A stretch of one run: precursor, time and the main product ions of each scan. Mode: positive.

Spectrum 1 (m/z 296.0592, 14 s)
m/z 71.0746: 3, 86.0955: 37, 104.1052: 100, 105.1083: 6, 147.9996: 3, 180.8990: 7, 196.8726: 4, 223.9673: 2, 236.9876: 20, 249.0308: 4, 296.0621: 6

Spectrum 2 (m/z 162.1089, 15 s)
m/z 60.0828: 5, 84.0438: 79, 85.0269: 42, 85.0451: 7, 102.0895: 83, 103.0375: 47, 116.0682: 7, 130.0503: 10, 145.0485: 6, 162.1085: 100

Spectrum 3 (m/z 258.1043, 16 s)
m/z 86.0956: 18, 98.9826: 14, 104.1051: 47, 124.9971: 100, 134.0252: 2, 143.0081: 3, 166.0592: 6, 184.0690: 65, 185.0734: 3, 258.1030: 5

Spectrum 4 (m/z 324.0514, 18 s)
m/z 97.0270: 8, 98.9821: 8, 112.0481: 100, 113.0317: 5, 113.0504: 5, 135.0282: 3, 136.0583: 46, 137.0419: 4, 148.0365: 3, 152.0527: 17, 162.0656: 3, 176.9904: 7, 179.0410: 3, 288.0326: 4

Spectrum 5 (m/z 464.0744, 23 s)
m/z 97.0272: 4, 112.0489: 3, 136.0596: 18, 152.0537: 16, 162.0746: 13, 188.0527: 7, 192.0488: 12, 206.0651: 11, 234.0573: 11, 252.0694: 100, 253.0715: 11, 464.0760: 3

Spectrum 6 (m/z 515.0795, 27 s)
m/z 97.0288: 11, 112.0504: 3, 135.0296: 5, 136.0629: 3, 150.0778: 2, 152.0562: 100, 153.0580: 7, 166.0723: 17, 191.0457: 3, 193.0516: 3, 288.0396: 2, 386.0158: 3

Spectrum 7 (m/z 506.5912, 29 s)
m/z 97.0298: 16, 112.0515: 100, 113.0527: 5, 136.0618: 96, 137.0639: 8, 149.0450: 7, 152.0571: 70, 153.0406: 6, 153.0627: 6, 166.0723: 65, 176.9941: 8, 306.0464: 5, 330.0569: 6, 348.0708: 21

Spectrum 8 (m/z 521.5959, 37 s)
m/z 97.0301: 6, 112.0499: 29, 136.0623: 6, 149.0453: 9, 152.0560: 19, 153.0497: 3, 166.0723: 100, 167.0728: 14, 180.0866: 5

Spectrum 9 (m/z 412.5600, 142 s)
m/z 136.0619: 100, 136.9305: 9, 137.0646: 12, 154.9409: 7, 172.9518: 12, 190.9643: 8, 299.0459: 6, 317.0563: 5, 335.0620: 12, 348.0733: 4, 359.0701: 10, 379.0088: 7, 397.0213: 13, 397.0888: 4

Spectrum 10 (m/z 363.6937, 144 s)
m/z 86.0982: 20, 110.0717: 100, 136.0850: 6, 138.0653: 9, 157.1342: 17, 166.0622: 14, 181.1082: 25, 209.1042: 29, 234.1236: 8, 251.1487: 7, 304.1817: 6, 322.1867: 15, 323.1945: 5, 324.1275: 10

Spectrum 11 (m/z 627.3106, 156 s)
m/z 155.0799: 8, 159.0771: 20, 187.1080: 100, 188.1108: 15, 242.1144: 9, 242.1503: 10, 313.1528: 9, 366.1780: 14, 384.1879: 31, 437.2126: 12, 455.2247: 9, 613.2963: 12, 624.0341: 99, 625.0305: 15

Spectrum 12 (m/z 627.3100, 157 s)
m/z 159.0752: 6, 187.1076: 43, 188.1105: 8, 366.1772: 7, 384.1830: 10, 437.2165: 6, 477.9946: 10, 542.0175: 10, 560.0110: 6, 613.2919: 6, 622.0300: 6, 623.0382: 6, 624.0341: 100, 625.0352: 20

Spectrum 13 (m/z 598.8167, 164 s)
m/z 143.0810: 10, 169.0968: 14, 187.1087: 100, 188.1124: 9, 214.1157: 13, 228.1343: 12, 285.1555: 10, 311.1725: 16, 327.1682: 10, 382.2154: 13, 453.2394: 9, 469.2453: 9, 487.2513: 12, 558.2831: 11

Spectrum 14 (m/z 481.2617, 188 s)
m/z 129.1017: 12, 229.1568: 5, 481.2615: 100

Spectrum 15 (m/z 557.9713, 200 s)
m/z 70.0679: 17, 84.0821: 19, 86.0974: 25, 129.1021: 78, 216.1349: 25, 226.1553: 62, 247.1115: 100, 355.1974: 39, 356.1950: 29, 374.2014: 15, 385.2070: 19, 426.2707: 15, 445.2428: 23, 454.2653: 23

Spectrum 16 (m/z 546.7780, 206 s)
m/z 70.0668: 10, 129.1049: 5, 136.0752: 5, 226.1210: 5, 254.1256: 18, 271.1494: 10, 279.1347: 100, 280.1352: 12, 355.1708: 5, 366.1417: 6, 372.1989: 8, 383.1684: 26, 400.1947: 16, 519.2676: 9

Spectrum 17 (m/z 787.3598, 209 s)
m/z 157.0607: 33, 174.0879: 21, 202.0831: 100, 209.1025: 25, 271.1043: 61, 289.1141: 51, 315.1298: 25, 342.1396: 43, 343.1310: 28, 429.1740: 88, 429.2491: 26, 542.2586: 22, 604.2150: 28, 613.2931: 53

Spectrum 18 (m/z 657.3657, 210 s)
m/z 86.0979: 5, 136.0761: 17, 169.0969: 7, 169.1351: 5, 268.1656: 6, 344.1797: 9, 657.3665: 100

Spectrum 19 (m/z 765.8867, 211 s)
m/z 70.0701: 5, 183.1142: 8, 279.1335: 100, 280.1361: 21, 304.1285: 7, 378.2003: 6, 449.7279: 5, 463.7257: 7, 464.2323: 10, 577.2888: 4

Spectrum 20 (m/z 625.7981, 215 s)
m/z 331.9517: 2, 393.9703: 4, 413.9792: 2, 455.9897: 2, 475.9930: 3, 477.9887: 4, 478.9894: 3, 540.0049: 8, 541.0083: 8, 558.0155: 3, 559.0166: 4, 622.0279: 45, 623.0312: 100, 624.0336: 19

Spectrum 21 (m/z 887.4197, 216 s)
m/z 173.1285: 100, 201.1237: 42, 202.0827: 28, 271.1056: 15, 288.1557: 19, 289.1148: 26, 342.1426: 13, 429.1731: 64, 489.2317: 19, 542.2579: 29, 613.2951: 52, 614.3009: 17, 787.3543: 14, 887.4197: 49

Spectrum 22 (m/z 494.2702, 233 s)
m/z 491.2544: 11, 491.7553: 9, 492.2758: 8, 492.2980: 10, 494.2704: 100

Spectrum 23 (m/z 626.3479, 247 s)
m/z 331.9569: 2, 476.9968: 3, 477.9912: 3, 478.9908: 3, 540.0031: 3, 541.0115: 13, 559.0164: 4, 622.0307: 5, 623.0313: 100, 624.0349: 25, 626.3491: 12

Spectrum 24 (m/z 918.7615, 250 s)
m/z 159.0901: 17, 256.1436: 36, 284.1403: 34, 355.1749: 18, 385.2576: 13, 498.3426: 15, 541.3102: 100, 541.8130: 61, 542.3157: 22, 727.4453: 63, 728.4465: 25, 798.4800: 42, 799.4830: 23, 800.4922: 12

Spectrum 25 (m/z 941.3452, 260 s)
m/z 86.0983: 4, 120.0823: 5, 201.1233: 100, 202.1242: 7, 209.0896: 3, 217.0983: 3, 229.1173: 18, 230.1199: 5, 234.1234: 13, 235.1261: 4, 343.1604: 25, 344.1676: 7, 462.2325: 6, 490.2363: 6

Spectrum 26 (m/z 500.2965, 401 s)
m/z 419.1788: 5, 475.2093: 6, 476.2095: 6, 497.2891: 17, 497.7921: 14, 498.2867: 13, 500.2964: 100

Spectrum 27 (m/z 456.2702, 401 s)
m/z 121.0658: 7, 251.0777: 5, 431.2453: 5, 453.2609: 31, 453.7645: 22, 454.2660: 8, 456.2703: 100

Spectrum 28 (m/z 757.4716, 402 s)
m/z 757.4711: 100

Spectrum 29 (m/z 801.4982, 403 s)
m/z 133.0891: 1, 538.5197: 1, 539.5208: 1, 801.4977: 100

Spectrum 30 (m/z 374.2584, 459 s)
m/z 95.0866: 5, 109.1022: 5, 123.1173: 4, 131.0011: 23, 149.0126: 28, 167.0235: 12, 197.1197: 9, 206.1238: 6, 263.2346: 4, 319.1942: 16, 320.1994: 4, 337.2052: 100, 338.2085: 17, 355.2167: 16

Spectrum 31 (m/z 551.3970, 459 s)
m/z 131.0014: 12, 149.0124: 23, 167.0230: 12, 197.1199: 39, 206.1250: 40, 243.1434: 20, 263.2361: 11, 319.1952: 17, 337.2049: 99, 338.2087: 26, 355.2157: 18, 374.2590: 100, 374.7604: 67, 375.2623: 11

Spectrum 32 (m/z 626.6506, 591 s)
m/z 393.9729: 5, 416.9753: 5, 476.9972: 5, 477.9875: 4, 478.9884: 6, 540.0095: 5, 541.0070: 17, 542.0094: 8, 559.0199: 7, 560.0193: 4, 622.0292: 4, 623.0322: 100, 624.0338: 78, 625.0369: 9

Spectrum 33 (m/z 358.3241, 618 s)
m/z 161.0968: 7, 163.1097: 6, 204.1452: 6, 205.1600: 8, 219.1734: 100, 220.1786: 16, 233.1909: 5, 245.1902: 4, 273.2220: 20, 301.2522: 5, 343.2985: 14

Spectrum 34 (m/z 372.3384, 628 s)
m/z 175.1145: 4, 177.1249: 6, 217.1582: 15, 219.1723: 4, 233.1908: 100, 234.1941: 21

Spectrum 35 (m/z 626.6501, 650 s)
m/z 190.9008: 5, 393.9716: 4, 394.9735: 4, 475.9954: 4, 477.0009: 5, 477.9878: 4, 478.9936: 7, 541.0071: 12, 542.0138: 7, 559.0240: 6, 622.0251: 5, 623.0316: 100, 624.0364: 69, 625.0320: 8

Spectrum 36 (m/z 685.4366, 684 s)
m/z 685.4358: 100

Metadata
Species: Mus musculus
MS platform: impact
Preparation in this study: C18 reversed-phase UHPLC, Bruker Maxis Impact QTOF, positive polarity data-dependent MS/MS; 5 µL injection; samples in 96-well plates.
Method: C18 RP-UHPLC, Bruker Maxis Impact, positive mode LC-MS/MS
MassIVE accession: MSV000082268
